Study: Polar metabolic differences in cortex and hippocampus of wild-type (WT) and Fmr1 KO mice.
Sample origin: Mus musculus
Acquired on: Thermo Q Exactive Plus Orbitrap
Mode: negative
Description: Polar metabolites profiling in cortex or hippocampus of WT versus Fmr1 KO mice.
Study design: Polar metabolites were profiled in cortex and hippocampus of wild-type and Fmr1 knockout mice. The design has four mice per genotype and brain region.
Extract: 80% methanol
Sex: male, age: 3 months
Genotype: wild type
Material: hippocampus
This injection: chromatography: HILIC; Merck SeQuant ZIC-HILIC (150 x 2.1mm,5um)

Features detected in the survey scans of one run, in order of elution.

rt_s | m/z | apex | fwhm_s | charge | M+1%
563 | 425.017 | 4.0e4 | 15 | - | -
563 | 242.078 | 3.8e4 | 19 | - | -
563 | 140.005 | 3.6e4 | 7 | - | -
563 | 214.070 | 3.2e4 | 10 | - | -
565 | 488.059 | 1.3e5 | 12 | 1 | 15
565 | 83.012 | 5.3e4 | 35 | - | -
565 | 396.115 | 3.2e4 | 19 | - | -
565 | 174.016 | 3.0e4 | 6 | - | -
565 | 361.018 | 2.2e5 | 10 | 1 | 10
565 | 400.990 | 4.5e4 | 9 | - | -
565 | 695.087 | 3.7e4 | 13 | - | -
566 | 338.989 | 2.7e5 | 19 | 1 | 10
566 | 253.050 | 1.6e5 | 32 | - | -
566 | 259.971 | 1.4e5 | 16 | - | -
566 | 111.007 | 1.4e5 | 32 | - | -
566 | 173.015 | 1.2e5 | 20 | - | -
566 | 379.028 | 8.0e4 | 9 | - | -
566 | 325.077 | 3.1e4 | 16 | - | -
566 | 215.128 | 2.9e4 | 15 | - | -
566 | 420.964 | 2.9e4 | 9 | - | -
566 | 399.010 | 2.7e5 | 7 | 1 | 8
566 | 281.031 | 2.1e5 | 13 | - | -
566 | 517.038 | 1.4e5 | 12 | 1 | 18
566 | 421.039 | 1.0e5 | 8 | 1 | 12
566 | 297.955 | 7.9e4 | 10 | - | -
566 | 504.984 | 4.3e4 | 9 | - | -
566 | 326.934 | 3.7e4 | 7 | - | -
566 | 386.956 | 3.1e4 | 9 | - | -
568 | 112.050 | 2.8e5 | 63 | - | -
568 | 275.125 | 2.6e5 | 17 | 1 | 12
568 | 133.013 | 1.7e5 | 6 | - | -
568 | 421.006 | 1.4e5 | 9 | 1 | 12
568 | 142.015 | 7.5e4 | 17 | - | -
568 | 643.118 | 6.8e4 | 22 | 1 | 24
568 | 234.913 | 5.5e4 | 16 | - | -
568 | 439.050 | 4.3e4 | 6 | - | -
568 | 201.113 | 3.9e4 | 20 | - | -
568 | 377.013 | 3.4e4 | 8 | - | -
568 | 437.034 | 3.3e4 | 9 | - | -
568 | 407.027 | 3.2e4 | 9 | - | -
568 | 577.059 | 9.3e4 | 10 | - | -
568 | 459.031 | 8.5e4 | 10 | 1 | 18
568 | 279.945 | 4.2e4 | 13 | - | -
569 | 209.030 | 2.0e5 | 20 | - | -
569 | 141.014 | 1.8e5 | 19 | - | -
569 | 267.073 | 8.0e4 | 23 | 1 | 12
569 | 357.947 | 7.3e4 | 12 | - | -
569 | 377.922 | 6.7e4 | 8 | - | -
569 | 231.027 | 6.6e4 | 13 | - | -
569 | 314.880 | 6.5e4 | 16 | - | -
569 | 288.997 | 6.5e4 | 15 | - | -
569 | 140.016 | 5.9e4 | 14 | - | -
569 | 228.027 | 5.3e4 | 19 | - | -
569 | 330.953 | 5.1e4 | 8 | - | -
569 | 715.982 | 4.0e4 | 7 | - | -
569 | 96.958 | 3.9e4 | 7 | - | -
569 | 164.115 | 3.6e4 | 20 | - | -
569 | 166.065 | 3.5e4 | 30 | - | -
569 | 139.006 | 3.4e4 | 7 | - | -
569 | 429.023 | 3.4e4 | 9 | - | -
569 | 466.999 | 4.3e4 | 13 | - | -
569 | 425.038 | 3.3e4 | 10 | - | -
570 | 145.013 | 3.0e5 | 19 | - | -
570 | 479.870 | 4.7e4 | 16 | - | -
570 | 388.065 | 3.6e4 | 9 | - | -
570 | 269.091 | 3.5e4 | 19 | - | -
571 | 240.018 | 2.1e5 | 13 | 1 | 6
571 | 686.124 | 1.1e5 | 20 | 1 | 24
572 | 219.978 | 2.7e5 | 16 | - | -
572 | 138.979 | 7.2e4 | 17 | - | -
572 | 335.966 | 5.2e4 | 15 | - | -
572 | 463.114 | 3.7e4 | 23 | - | -
572 | 130.094 | 3.5e4 | 19 | - | -
572 | 141.008 | 3.3e4 | 16 | - | -
572 | 424.966 | 2.9e4 | 15 | - | -
572 | 455.912 | 4.2e4 | 16 | 1 | 23
573 | 298.024 | 8.8e4 | 19 | - | -
573 | 404.053 | 4.8e4 | 20 | - | -
573 | 574.962 | 4.4e4 | 14 | - | -
573 | 110.999 | 4.2e4 | 32 | - | -
573 | 696.884 | 2.9e4 | 13 | - | -
575 | 230.015 | 1.7e5 | 19 | - | -
575 | 260.023 | 9.7e4 | 16 | - | -
575 | 672.939 | 5.4e4 | 12 | - | -
575 | 500.931 | 5.1e4 | 13 | 1 | 30
575 | 206.162 | 3.6e4 | 45 | - | -
576 | 555.865 | 7.5e4 | 14 | - | -
576 | 259.013 | 7.4e4 | 19 | - | -
576 | 216.915 | 7.4e4 | 23 | - | -
576 | 307.007 | 6.9e4 | 5 | - | -
576 | 195.950 | 6.8e4 | 12 | - | -
576 | 350.934 | 6.1e4 | 16 | - | -
576 | 220.146 | 5.0e4 | 6 | - | -
576 | 566.940 | 3.8e4 | 12 | - | -
576 | 138.946 | 3.0e4 | 16 | - | -
576 | 457.888 | 2.2e5 | 14 | - | -
576 | 231.016 | 5.7e4 | 14 | - | -
576 | 359.911 | 4.2e4 | 12 | - | -
578 | 96.965 | 3.1e5 | 13 | - | -
578 | 96.960 | 1.1e5 | 6 | - | -
578 | 296.895 | 4.3e4 | 20 | - | -
578 | 601.139 | 3.9e4 | 22 | - | -
578 | 74.989 | 3.3e4 | 33 | - | -
578 | 259.958 | 3.2e4 | 16 | - | -
578 | 342.558 | 3.0e4 | 10 | - | -
578 | 448.911 | 1.0e5 | 12 | 1 | 19
579 | 96.937 | 1.2e5 | 13 | - | -
579 | 118.950 | 1.1e5 | 27 | - | -
579 | 97.972 | 9.6e4 | 20 | - | -
579 | 231.135 | 8.8e4 | 17 | - | -
579 | 433.943 | 6.8e4 | 13 | - | -
579 | 164.071 | 4.0e4 | 28 | - | -
579 | 176.858 | 3.4e4 | 9 | - | -
579 | 100.039 | 3.3e4 | 7 | - | -
579 | 221.154 | 3.2e4 | 4 | - | -
579 | 160.929 | 3.1e4 | 6 | - | -
579 | 186.114 | 3.0e4 | 6 | - | -
581 | 198.917 | 1.9e5 | 29 | - | -
581 | 133.007 | 1.3e5 | 6 | - | -
581 | 531.920 | 6.8e4 | 15 | - | -
581 | 232.902 | 5.5e4 | 16 | - | -
581 | 220.178 | 4.5e4 | 7 | - | -
581 | 82.040 | 3.6e4 | 6 | - | -
581 | 169.085 | 2.9e4 | 9 | - | -
581 | 420.022 | 1.5e5 | 13 | - | -
582 | 106.040 | 2.8e5 | 6 | - | -
582 | 80.962 | 2.6e5 | 23 | - | -
582 | 123.044 | 2.1e5 | 655 | - | -
582 | 298.859 | 1.1e5 | 16 | - | -
582 | 308.058 | 7.4e4 | 17 | - | -
582 | 261.038 | 4.9e4 | 17 | - | -
582 | 246.073 | 4.2e4 | 20 | - | -
582 | 381.083 | 4.0e4 | 13 | - | -
582 | 140.975 | 3.5e4 | 9 | - | -
582 | 426.819 | 3.2e4 | 10 | - | -
583 | 136.948 | 1.6e5 | 33 | - | -
583 | 314.893 | 6.5e4 | 17 | - | -
583 | 224.033 | 4.6e4 | 16 | - | -
583 | 199.133 | 4.2e4 | 6 | - | -
583 | 294.928 | 4.0e4 | 15 | - | -
584 | 390.900 | 2.0e5 | 20 | - | -
584 | 610.800 | 1.8e5 | 14 | - | -
584 | 223.055 | 3.1e4 | 13 | - | -
585 | 121.028 | 3.3e5 | 40 | - | -
585 | 78.961 | 9.4e4 | 12 | - | -
585 | 135.944 | 8.2e4 | 26 | - | -
585 | 634.746 | 6.9e4 | 10 | 1 | 14
585 | 91.039 | 5.6e4 | 49 | - | -
585 | 330.879 | 4.7e4 | 25 | - | -
585 | 83.012 | 4.5e4 | 9 | - | -
585 | 97.149 | 4.2e4 | 7 | - | -
585 | 254.937 | 4.2e4 | 14 | - | -
585 | 586.854 | 4.1e4 | 9 | - | -
585 | 230.991 | 3.8e4 | 12 | - | -
585 | 452.802 | 3.7e4 | 20 | - | -
585 | 94.028 | 3.6e4 | 7 | - | -
585 | 478.922 | 3.5e4 | 20 | - | -
585 | 91.027 | 3.5e4 | 7 | - | -
585 | 242.220 | 3.3e4 | 12 | - | -
585 | 176.859 | 3.2e4 | 9 | - | -
585 | 486.798 | 2.9e4 | 3 | - | -
585 | 412.870 | 1.8e5 | 26 | - | -
585 | 222.063 | 4.3e4 | 10 | - | -
586 | 412.883 | 1.7e5 | 20 | - | -
586 | 436.828 | 1.6e5 | 22 | - | -
586 | 78.950 | 9.7e4 | 4 | - | -
586 | 103.002 | 9.4e4 | 20 | - | -
586 | 398.886 | 8.5e4 | 16 | - | -
586 | 554.779 | 8.4e4 | 14 | - | -
586 | 514.825 | 7.4e4 | 15 | - | -
586 | 652.756 | 7.1e4 | 14 | 1 | 16
586 | 231.098 | 6.4e4 | 20 | - | -
586 | 732.723 | 6.0e4 | 9 | - | -
586 | 364.065 | 5.1e4 | 16 | - | -
586 | 387.118 | 4.6e4 | 19 | - | -
586 | 296.882 | 3.3e4 | 25 | - | -
586 | 380.945 | 3.2e4 | 14 | - | -
586 | 364.944 | 3.2e4 | 3 | - | -
586 | 603.966 | 2.9e4 | 14 | - | -
588 | 133.007 | 3.1e5 | 10 | - | -
588 | 96.965 | 2.8e5 | 12 | - | -
588 | 266.088 | 1.3e5 | 16 | - | -
588 | 488.878 | 9.6e4 | 16 | - | -
588 | 435.119 | 8.9e4 | 26 | - | -
588 | 96.976 | 7.3e4 | 19 | - | -
588 | 152.926 | 6.7e4 | 29 | - | -
588 | 319.036 | 3.6e4 | 13 | - | -
588 | 388.890 | 5.9e4 | 12 | - | -
589 | 78.960 | 1.9e5 | 13 | - | -
589 | 96.977 | 1.2e5 | 19 | - | -
589 | 117.007 | 5.1e4 | 16 | - | -
589 | 145.086 | 4.2e4 | 7 | - | -
589 | 534.805 | 8.1e4 | 17 | - | -
589 | 428.857 | 3.1e4 | 14 | - | -
591 | 143.107 | 3.2e5 | 30 | - | -
591 | 194.956 | 8.3e4 | 16 | - | -
591 | 166.065 | 4.9e4 | 14 | - | -
591 | 113.060 | 4.4e4 | 7 | - | -
591 | 333.027 | 3.7e4 | 16 | - | -
591 | 175.115 | 3.5e4 | 7 | - | -
591 | 199.097 | 3.4e4 | 6 | - | -
592 | 274.025 | 2.1e5 | 11 | 1 | 14
592 | 162.957 | 5.9e4 | 156 | - | -
592 | 348.026 | 4.6e4 | 14 | - | -
592 | 326.021 | 3.2e4 | 6 | - | -
592 | 532.843 | 2.9e4 | 10 | - | -
594 | 446.057 | 3.1e5 | 17 | 1 | 23
594 | 133.009 | 2.7e5 | 9 | - | -
594 | 72.992 | 1.7e5 | 20 | - | -
594 | 349.022 | 1.4e5 | 16 | - | -
594 | 133.063 | 8.5e4 | 14 | - | -
594 | 290.982 | 8.5e4 | 7 | - | -
594 | 334.063 | 5.1e4 | 30 | - | -
594 | 351.038 | 4.7e4 | 14 | - | -
594 | 395.130 | 3.3e4 | 19 | - | -
594 | 237.980 | 1.3e5 | 10 | - | -
594 | 662.990 | 3.5e4 | 13 | - | -
595 | 133.018 | 3.0e5 | 20 | - | -
595 | 133.008 | 2.9e5 | 11 | - | -
595 | 125.023 | 1.4e5 | 9 | - | -
595 | 265.148 | 1.3e5 | 29 | 1 | 16
595 | 423.161 | 8.8e4 | 15 | - | -
595 | 133.030 | 8.2e4 | 14 | - | -
595 | 312.977 | 8.2e4 | 11 | - | -
595 | 409.146 | 8.0e4 | 13 | 1 | 27
595 | 625.934 | 8.0e4 | 23 | - | -
595 | 507.993 | 7.1e4 | 19 | - | -
595 | 338.989 | 6.7e4 | 11 | - | -
595 | 474.813 | 5.9e4 | 25 | - | -
595 | 314.065 | 5.1e4 | 23 | - | -
595 | 310.998 | 4.2e4 | 6 | - | -
595 | 240.992 | 3.5e4 | 9 | - | -
595 | 220.178 | 3.1e4 | 14 | - | -
595 | 260.125 | 3.0e4 | 16 | - | -
595 | 437.177 | 5.3e4 | 14 | - | -
596 | 261.028 | 2.0e5 | 26 | - | -
596 | 297.153 | 1.3e5 | 18 | - | -
596 | 387.010 | 9.3e4 | 11 | - | -
596 | 386.970 | 8.4e4 | 7 | 1 | 21
596 | 434.864 | 5.2e4 | 17 | - | -
596 | 454.839 | 3.9e4 | 11 | - | -
596 | 173.117 | 3.8e4 | 53 | - | -
596 | 144.110 | 3.6e4 | 14 | - | -
596 | 143.034 | 3.5e4 | 10 | - | -
596 | 545.969 | 3.3e4 | 22 | - | -
596 | 311.981 | 2.9e4 | 7 | - | -
597 | 308.992 | 6.2e4 | 11 | - | -
597 | 368.999 | 3.3e4 | 9 | - | -
597 | 494.000 | 3.1e4 | 13 | - | -
598 | 527.958 | 3.3e5 | 22 | 1 | 26
598 | 129.091 | 3.1e5 | 39 | - | -
598 | 311.169 | 3.1e5 | 21 | - | -
598 | 90.026 | 1.6e5 | 103 | - | -
598 | 296.978 | 1.3e5 | 10 | - | -
598 | 131.034 | 1.3e5 | 29 | - | -
598 | 255.913 | 9.6e4 | 11 | - | -
598 | 434.851 | 4.5e4 | 16 | - | -
598 | 330.870 | 3.1e4 | 11 | - | -
598 | 210.007 | 2.9e4 | 10 | - | -
598 | 263.475 | 1.6e5 | 18 | - | -
598 | 435.054 | 3.2e4 | 16 | - | -
598 | 496.933 | 3.0e4 | 8 | - | -
599 | 325.184 | 3.2e5 | 20 | 1 | 19
599 | 506.992 | 2.5e5 | 20 | - | -
599 | 125.023 | 2.3e5 | 37 | - | -
599 | 296.869 | 1.2e5 | 11 | - | -
599 | 394.846 | 1.1e5 | 9 | - | -
599 | 417.021 | 6.0e4 | 16 | - | -
599 | 112.984 | 6.0e4 | 123 | - | -
599 | 155.107 | 4.4e4 | 99 | - | -
599 | 298.156 | 2.9e4 | 19 | - | -
600 | 316.954 | 1.8e5 | 10 | - | -
600 | 339.200 | 1.7e5 | 18 | 1 | 23
600 | 398.955 | 1.0e5 | 10 | - | -
600 | 565.094 | 9.5e4 | 14 | - | -
600 | 337.078 | 8.7e4 | 15 | - | -
600 | 256.910 | 6.5e4 | 10 | - | -
600 | 308.924 | 4.8e4 | 10 | - | -
600 | 653.050 | 3.5e4 | 27 | - | -
601 | 314.880 | 3.0e5 | 11 | - | -
601 | 323.029 | 1.7e5 | 16 | - | -
601 | 279.567 | 1.6e5 | 12 | - | -
601 | 170.996 | 1.6e5 | 90 | - | -
601 | 237.902 | 9.5e4 | 9 | - | -
601 | 362.996 | 7.6e4 | 10 | - | -
601 | 328.937 | 6.8e4 | 19 | - | -
601 | 238.899 | 6.8e4 | 10 | - | -
601 | 159.029 | 6.7e4 | 20 | - | -
601 | 113.023 | 6.2e4 | 24 | - | -
601 | 326.934 | 6.1e4 | 10 | - | -
601 | 312.172 | 6.0e4 | 16 | - | -
601 | 189.003 | 5.5e4 | 22 | - | -
601 | 312.891 | 5.2e4 | 13 | - | -
601 | 156.935 | 5.1e4 | 14 | - | -
601 | 238.906 | 4.9e4 | 6 | - | -
601 | 315.958 | 4.8e4 | 10 | - | -
601 | 112.039 | 4.6e4 | 6 | - | -
601 | 256.917 | 4.2e4 | 9 | - | -
601 | 110.999 | 4.1e4 | 33 | - | -
601 | 139.006 | 3.8e4 | 17 | - | -
601 | 225.984 | 3.7e4 | 11 | - | -
601 | 315.879 | 3.4e4 | 14 | - | -
601 | 156.066 | 3.2e4 | 6 | - | -
601 | 356.862 | 4.0e4 | 19 | - | -
601 | 282.522 | 3.2e4 | 20 | - | -
602 | 285.019 | 2.5e5 | 9 | 1 | 9
602 | 96.008 | 2.1e5 | 6 | - | -
602 | 300.979 | 1.3e5 | 10 | - | -
602 | 225.061 | 8.3e4 | 14 | - | -
602 | 284.023 | 6.3e4 | 10 | 1 | 32
602 | 312.464 | 6.1e4 | 9 | - | -
602 | 177.040 | 5.9e4 | 11 | - | -
602 | 205.052 | 5.4e4 | 9 | - | -
602 | 211.001 | 5.4e4 | 19 | - | -
602 | 314.965 | 4.0e4 | 11 | - | -
602 | 264.952 | 3.8e4 | 16 | - | -
602 | 263.976 | 3.4e4 | 13 | - | -
602 | 374.847 | 3.3e4 | 14 | - | -
602 | 397.079 | 7.3e4 | 13 | - | -
602 | 329.021 | 6.4e4 | 14 | - | -
602 | 661.074 | 4.7e4 | 23 | - | -
604 | 652.047 | 1.8e5 | 23 | - | -
604 | 272.000 | 1.7e5 | 13 | - | -
604 | 252.924 | 1.4e5 | 13 | - | -
604 | 141.018 | 1.4e5 | 19 | - | -
604 | 99.007 | 1.3e5 | 20 | - | -
604 | 325.520 | 1.2e5 | 21 | - | -
604 | 482.102 | 9.2e4 | 18 | 1 | 22
604 | 175.946 | 7.9e4 | 13 | - | -
604 | 107.049 | 4.8e4 | 7 | - | -
604 | 280.068 | 4.7e4 | 10 | - | -
604 | 299.002 | 3.9e4 | 13 | - | -
604 | 298.046 | 3.6e4 | 10 | - | -
604 | 421.104 | 2.9e4 | 14 | - | -
604 | 394.067 | 2.5e5 | 13 | - | -
604 | 357.071 | 1.2e5 | 14 | - | -
604 | 685.007 | 6.2e4 | 14 | - | -
604 | 366.109 | 5.9e4 | 9 | - | -
604 | 593.124 | 5.5e4 | 11 | - | -
604 | 643.025 | 3.9e4 | 10 | - | -
604 | 318.989 | 3.8e4 | 14 | - | -
604 | 361.007 | 3.8e4 | 13 | - | -
604 | 323.068 | 3.4e4 | 11 | - | -
605 | 367.105 | 2.3e5 | 10 | 1 | 17
605 | 503.092 | 2.2e5 | 11 | - | -
605 | 299.015 | 2.1e5 | 16 | - | -
605 | 359.120 | 1.9e5 | 10 | 1 | 16
605 | 201.037 | 1.9e5 | 16 | - | -
605 | 356.999 | 1.8e5 | 46 | - | -
605 | 219.036 | 1.2e5 | 17 | - | -
605 | 137.033 | 8.5e4 | 14 | - | -
605 | 390.955 | 7.8e4 | 7 | - | -
605 | 444.091 | 7.4e4 | 15 | - | -
605 | 145.061 | 7.4e4 | 37 | - | -
605 | 226.996 | 6.5e4 | 12 | - | -
605 | 308.978 | 6.5e4 | 11 | - | -
605 | 379.069 | 5.2e4 | 13 | - | -
605 | 97.028 | 4.7e4 | 26 | - | -
605 | 199.097 | 3.9e4 | 13 | - | -
605 | 396.979 | 3.6e4 | 12 | - | -
605 | 130.094 | 3.1e4 | 6 | - | -
605 | 234.913 | 2.4e5 | 13 | - | -
605 | 587.030 | 7.3e4 | 13 | - | -
605 | 349.054 | 7.0e4 | 15 | - | -
605 | 668.148 | 5.4e4 | 10 | - | -
605 | 330.050 | 3.4e4 | 13 | - | -
605 | 302.911 | 3.4e4 | 7 | - | -
605 | 423.023 | 3.3e4 | 23 | - | -
605 | 491.133 | 3.0e4 | 6 | - | -
606 | 226.035 | 1.9e5 | 24 | 1 | 11
606 | 189.051 | 1.8e5 | 19 | - | -
606 | 75.007 | 1.6e5 | 29 | - | -
606 | 317.099 | 1.3e5 | 15 | - | -
606 | 162.048 | 1.0e5 | 16 | - | -
606 | 182.045 | 8.0e4 | 27 | - | -
606 | 742.070 | 7.9e4 | 24 | - | -
606 | 540.993 | 7.0e4 | 10 | - | -
606 | 173.117 | 4.7e4 | 57 | - | -
606 | 309.506 | 4.2e4 | 11 | - | -
606 | 125.096 | 3.8e4 | 6 | - | -
606 | 91.027 | 3.8e4 | 6 | - | -
606 | 113.060 | 3.4e4 | 99 | - | -
607 | 373.035 | 9.0e4 | 9 | - | -
607 | 345.040 | 8.7e4 | 24 | - | -
607 | 533.103 | 8.4e4 | 13 | - | -
607 | 283.030 | 6.9e4 | 13 | - | -
607 | 235.013 | 4.6e4 | 16 | - | -
608 | 129.091 | 3.0e5 | 29 | - | -
608 | 130.086 | 2.7e5 | 71 | - | -
608 | 425.006 | 1.4e5 | 17 | 1 | 19
608 | 482.010 | 1.1e5 | 23 | - | -
608 | 323.079 | 8.0e4 | 11 | - | -
608 | 289.115 | 7.4e4 | 13 | - | -
608 | 75.771 | 6.7e4 | 26 | - | -
608 | 306.908 | 5.3e4 | 33 | - | -
608 | 623.134 | 5.1e4 | 10 | - | -
608 | 504.096 | 4.7e4 | 10 | - | -
608 | 100.039 | 3.7e4 | 19 | - | -
608 | 88.987 | 3.6e4 | 11 | - | -
608 | 201.113 | 3.6e4 | 26 | - | -
